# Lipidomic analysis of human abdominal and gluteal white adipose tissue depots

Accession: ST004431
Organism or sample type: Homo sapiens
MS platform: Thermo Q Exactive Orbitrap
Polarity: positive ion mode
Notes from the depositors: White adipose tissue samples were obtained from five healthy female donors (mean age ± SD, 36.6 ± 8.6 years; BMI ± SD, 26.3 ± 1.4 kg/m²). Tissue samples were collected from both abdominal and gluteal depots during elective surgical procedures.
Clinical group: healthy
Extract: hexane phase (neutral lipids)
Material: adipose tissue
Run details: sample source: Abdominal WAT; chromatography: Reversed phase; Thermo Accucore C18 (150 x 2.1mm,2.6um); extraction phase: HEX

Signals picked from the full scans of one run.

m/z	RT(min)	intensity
462.331	2.35	3.8e4
429.319	2.35	3.5e4
552.412	2.40	1.4e6
508.385	2.40	1.4e6
729.520	2.40	2.7e5
421.336	2.40	1.8e5
598.445	2.40	1.1e5
502.359	2.40	8.6e4
376.325	2.40	5.5e4
329.280	2.40	4.9e4
918.812	2.40	3.8e4
464.359	2.44	1.1e6
380.338	2.44	8.4e5
363.311	2.44	2.6e5
441.321	2.44	1.6e5
486.379	2.44	1.5e5
293.248	2.44	8.8e4
463.304	2.44	8.6e4
379.856	2.44	6.5e4
508.369	2.44	4.7e4
397.295	2.48	5.3e5
816.569	2.48	2.5e5
417.302	2.48	2.4e5
442.353	2.48	2.3e5
340.249	2.48	2.2e5
419.277	2.48	1.6e5
412.379	2.48	1.2e5
368.280	2.48	1.0e5
271.154	2.48	8.9e4
305.269	2.48	3.8e4
728.517	2.53	6.8e5
509.389	2.53	4.0e5
336.311	2.53	3.5e5
265.180	2.53	1.4e5
686.496	2.53	9.6e4
404.338	2.53	4.4e4
305.247	2.53	4.3e4
484.345	2.53	4.0e4
818.723	2.53	3.3e4
388.262	2.57	1.2e6
